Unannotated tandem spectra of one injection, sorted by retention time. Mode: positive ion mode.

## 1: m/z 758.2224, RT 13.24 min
149.0441	146
167.0544	402
221.0839	87
225.0430	193
239.0933	424
281.0501	170
299.0623	999
300.0620	310
301.0581	157
341.0142	146
344.9753	135
355.0698	333
356.0683	113
359.0281	639
360.0282	165
361.0248	100
415.0355	281
417.0339	92
429.0882	253
430.0870	102
503.1070	163
504.1042	119

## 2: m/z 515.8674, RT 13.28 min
113.0588	603
123.0386	677
133.0864	999
141.0935	562
155.0686	580
158.9976	551
177.1133	712
178.1129	666
193.0511	591
209.0802	758
231.0295	603
232.1362	551
267.1129	545
303.1028	522
305.1609	557
377.2067	528
419.2239	889
429.2835	884
463.2512	712
479.3328	597
481.2533	539
513.4056	660

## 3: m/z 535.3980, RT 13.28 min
111.1238	62
133.0874	155
144.0781	83
155.1025	81
166.0910	107
177.1109	137
197.0787	83
221.1423	97
225.2458	66
281.2919	143
282.2794	999
295.1465	72
299.3058	400
303.0447	67
321.2361	59
327.2076	61
333.1905	106
377.2098	70
421.2012	79
432.2690	63
525.2897	75
532.4823	86

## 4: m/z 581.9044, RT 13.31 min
117.0909	164
133.0863	999
134.0885	248
142.0893	171
177.1110	555
178.1133	206
199.0920	266
221.1383	237
296.3020	176
299.3104	228
310.3166	164
311.3105	248
325.0847	163
357.3461	212
377.2173	402
399.2777	190
422.2471	196
428.3084	208
485.3487	222
537.5322	163
551.3019	199
569.3169	267

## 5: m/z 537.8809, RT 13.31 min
123.0395	54
133.0861	128
146.0947	50
177.1110	143
209.0816	47
254.2425	46
265.0181	46
271.2776	43
281.2914	205
282.2779	999
283.1787	53
283.2822	137
295.1481	50
299.3058	463
300.3083	198
327.2068	48
347.2234	51
351.1675	45
377.2188	122
413.2863	76
461.2773	77
478.2610	60

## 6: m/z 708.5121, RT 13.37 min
439.2025	172
440.2083	41
441.2292	30
495.2669	836
496.2702	220
497.2802	65
551.2750	28
551.3297	959
552.3319	448
553.3322	68
607.3925	999
608.3948	351
609.4008	80
663.4540	779
664.4592	462
665.4642	66
687.4459	49
705.5551	70
706.4707	27
706.5190	31
706.5524	51
708.5129	102

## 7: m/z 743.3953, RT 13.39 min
242.1398	35
279.1670	21
685.4366	999
686.4367	440
686.5152	25
687.4405	135
687.6046	22
741.4985	28

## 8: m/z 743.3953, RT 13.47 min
123.0413	25
153.1265	30
239.1180	29
269.1338	31
277.1387	27
359.3036	25
364.8251	28
366.3315	24
366.8316	26
435.2340	31
469.1955	26
514.4660	26
587.4500	24
683.3559	25
685.4380	999
685.6147	26
685.6765	26
686.1414	26
686.4420	260
687.4431	211
690.6327	25
708.9863	24

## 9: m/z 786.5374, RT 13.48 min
109.1002	43
111.1174	50
123.0925	50
123.1146	53
124.0869	999
125.0721	52
125.0897	58
127.0846	41
127.1104	48
295.1518	43
311.1907	41
495.2632	53
551.3240	55
559.4258	40
608.4084	61
663.4572	51
669.5231	65
670.5377	56
740.4841	41
783.1862	112
784.1431	71
784.1855	123

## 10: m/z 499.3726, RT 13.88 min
101.0721	39
147.0338	60
211.0277	72
227.0183	48
237.1071	40
245.0285	41
251.0348	61
251.1312	41
263.1581	49
267.1191	59
271.1653	181
273.1780	999
274.1821	229
276.0995	49
291.1902	67
292.1927	48
294.1845	56
312.1772	41
325.1612	45
353.1531	49
361.2079	54
499.3711	147

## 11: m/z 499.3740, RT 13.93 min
123.0811	29
153.0869	24
193.0847	26
193.1244	25
211.0263	47
235.1358	30
253.1119	29
264.9227	26
271.1627	141
272.1679	39
273.1793	999
274.1838	136
275.1877	27
291.1916	50
382.2285	28
383.2222	26
401.7805	25
442.1412	32
451.2401	30
496.5531	31
497.8417	33
499.3674	131

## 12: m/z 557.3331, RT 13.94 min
132.9873	32
166.1015	33
209.0782	47
224.0735	27
252.0395	34
271.1653	161
272.1664	40
273.1791	999
274.1859	202
291.1906	75
303.0341	35
392.2308	41
429.2642	44
499.3003	28
499.3722	422
500.3801	105
503.1528	27
511.4059	33
537.3326	31
542.5536	26
555.1113	32
555.3271	34

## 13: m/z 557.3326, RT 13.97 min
109.1047	30
127.1064	29
155.1620	29
164.9919	51
165.0876	34
166.1654	29
175.0054	24
177.1600	24
195.1005	38
226.9579	24
237.1121	34
250.0066	24
271.1631	219
273.1794	999
273.2450	33
274.1816	112
291.1991	24
359.3068	25
499.3131	35
499.3726	224
500.3735	100
554.2899	25

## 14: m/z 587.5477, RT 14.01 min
132.9856	42
139.0759	44
157.9985	41
193.0682	38
205.0391	39
206.8978	76
229.0022	47
253.1136	38
310.3222	34
327.1895	39
384.1346	41
410.1158	37
434.2406	40
441.3130	37
515.4201	34
529.4467	38
530.4451	34
531.4743	66
565.3810	55
585.4333	78
585.5190	60
587.5500	999

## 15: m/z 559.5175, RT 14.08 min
124.0452	46
158.9632	117
172.0332	31
179.9295	40
208.8914	32
209.9932	31
216.9203	119
218.9193	42
219.0138	31
226.9510	142
251.0367	78
271.1640	32
273.1772	130
313.1674	44
333.1904	35
354.8936	50
401.1460	32
407.2046	39
499.3770	60
557.4681	54
557.4933	69
559.5150	999

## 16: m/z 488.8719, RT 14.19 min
158.9630	999
160.9665	97
161.0180	110
177.1123	108
205.0107	88
209.0767	82
210.1109	84
214.9956	129
216.9227	833
217.0974	192
218.9200	299
221.1088	106
226.9535	747
267.1313	93
286.9938	80
348.9085	90
355.1513	100
382.2605	81
399.7995	126
419.2216	84
481.2547	93
486.4279	78

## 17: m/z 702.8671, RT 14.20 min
158.9652	209
226.9519	999
227.9564	37
294.9408	44
362.9273	161
430.9102	66

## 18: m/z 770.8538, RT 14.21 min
158.9632	145
226.9514	999
227.9537	39
294.9404	72
362.9248	201
430.9138	104
498.8970	40

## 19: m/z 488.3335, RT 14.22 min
123.0420	29
133.0799	20
158.9626	110
175.0357	17
200.0661	20
216.9246	88
217.9250	16
218.9231	77
221.0782	17
226.9498	214
227.9584	19
285.0995	23
286.9901	21
289.1623	20
470.0003	19
485.2334	29
485.3464	22
488.3308	999

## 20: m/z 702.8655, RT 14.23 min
158.9637	194
226.9509	999
227.9568	36
294.9373	61
362.9251	172
430.9131	82

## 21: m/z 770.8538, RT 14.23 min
158.9637	125
226.9505	999
227.9539	33
294.9379	68
362.9254	219
430.9131	122
498.9006	34

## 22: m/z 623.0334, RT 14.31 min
285.9561	50
289.9424	104
290.9276	59
291.9393	49
331.9557	111
349.9644	42
351.9642	48
354.9478	55
393.9693	160
413.9747	136
415.9806	99
455.9904	204
457.9832	92
475.9952	225
477.9910	393
478.9956	43
494.0022	71
540.0056	999
541.0059	121
558.0195	196
559.0117	57
623.0329	916

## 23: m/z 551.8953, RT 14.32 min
111.1186	259
133.0865	999
144.0822	250
157.0163	238
157.0838	224
166.0907	407
179.0313	222
283.1753	372
287.8593	217
289.1604	250
294.8394	231
298.1642	240
311.3138	238
385.9119	247
431.2823	278
435.2112	217
436.2812	213
451.0637	234
463.1756	236
493.3899	213
549.3290	273
550.3160	537

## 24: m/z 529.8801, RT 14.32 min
103.1263	325
124.0551	307
127.1508	283
133.0901	377
146.0934	419
149.0186	272
177.1167	381
188.1028	999
268.8768	412
361.1664	356
372.0118	440
372.7133	363
393.0443	405
443.3268	283
466.9958	304
479.2387	314
506.3482	286
512.9472	367
518.2352	346
523.0134	293
525.2806	293
527.3539	514

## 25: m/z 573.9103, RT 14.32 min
103.1214	450
132.0133	337
132.0752	283
135.1035	286
177.1158	999
188.0993	459
208.0940	374
210.1248	331
213.0336	272
239.1462	297
268.0849	277
283.1757	450
331.1544	328
333.1888	334
361.1555	272
368.7876	275
377.2135	280
388.9325	300
459.3010	580
517.0194	331
543.3854	280
570.3259	354

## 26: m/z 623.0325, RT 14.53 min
125.9920	56
269.9349	49
287.9465	86
289.9439	51
290.9273	60
329.9571	50
331.9535	117
351.9583	80
353.9586	48
393.9709	254
395.9663	52
413.9763	121
415.9696	105
455.9881	236
457.9829	44
475.9930	219
477.9895	343
540.0057	943
541.0046	121
558.0164	479
559.0115	50
623.0311	999

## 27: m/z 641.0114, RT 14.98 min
140.9926	777
406.8484	629
408.4190	493
408.8099	549
413.0479	487
431.2046	413
446.3556	419
476.8533	475
500.7223	426
514.8306	456
515.8131	524
520.8964	450
526.7377	672
539.6941	469
542.0316	592
574.8236	462
582.0030	647
588.7054	789
602.0161	999

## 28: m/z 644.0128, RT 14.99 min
151.0369	44
155.0086	47
183.1145	43
255.0320	51
271.8766	52
330.8059	39
362.3335	46
395.1461	42
461.9750	39
472.9827	45
474.2153	51
478.7066	39
480.9805	45
489.8076	53
492.7015	59
519.7513	40
536.9898	41
539.9178	45
567.7560	45
602.0159	188
622.0197	45
644.0087	999

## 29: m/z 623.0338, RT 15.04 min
269.9381	69
287.9466	52
289.9457	51
291.9363	49
329.9577	55
331.9529	108
351.9604	56
353.9523	50
393.9710	203
395.9649	47
413.9750	110
415.9712	141
455.9868	157
457.9849	58
475.9937	180
477.9898	341
478.9846	49
540.0057	869
541.0102	88
558.0174	280
559.0160	42
623.0321	999

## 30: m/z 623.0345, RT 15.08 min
289.9437	52
290.9259	40
331.9546	71
351.9607	61
393.9712	176
413.9775	126
415.9715	131
455.9857	157
457.9785	43
475.9953	150
477.9883	278
478.9877	53
540.0055	818
541.0089	117
558.0170	271
559.0175	40
623.0309	999

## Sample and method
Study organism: Colostethus panamansis
MS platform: maXis
Setting: ventral skin
Extract: ethyl acetate
Medium: R2A broth
Data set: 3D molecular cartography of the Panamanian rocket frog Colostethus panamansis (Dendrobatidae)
